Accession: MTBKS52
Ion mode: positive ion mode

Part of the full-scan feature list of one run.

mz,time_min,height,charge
443.327,17.03,2.9e1,-
1096.514,17.03,2.6e1,-
718.720,17.03,2.5e1,-
1095.531,17.04,4.2e1,-
506.462,17.04,3.2e1,-
599.517,17.04,3.0e1,-
673.631,17.04,2.6e1,-
732.720,17.04,2.3e1,-
217.105,17.04,1.1e1,-
635.606,17.05,5.6e1,-
692.693,17.05,5.6e1,-
915.438,17.05,5.4e1,-
567.560,17.05,5.0e1,-
597.608,17.05,4.9e1,-
508.475,17.05,4.8e1,-
1001.488,17.05,4.0e1,-
629.568,17.05,3.5e1,-
1066.545,17.05,3.0e1,-
587.523,17.05,2.9e1,-
519.467,17.05,2.4e1,-
735.746,17.05,2.1e1,-
509.465,17.05,2.0e1,-
658.612,17.06,6.3e1,-
670.618,17.06,3.2e1,-
601.529,17.06,3.1e1,-
706.695,17.06,2.9e1,-
682.621,17.06,2.7e1,-
699.640,17.06,2.3e1,-
742.689,17.06,2.0e1,-
1044.541,17.06,1.8e1,-
472.467,17.06,1.4e1,-
672.628,17.06,5.1e1,-
498.492,17.06,3.9e1,-
668.584,17.06,2.9e1,-
838.814,17.06,2.0e1,-
713.657,17.06,1.7e1,-
724.658,17.06,1.7e1,-
703.520,17.06,1.6e1,-
616.571,17.07,6.8e1,-
647.618,17.07,4.8e1,-
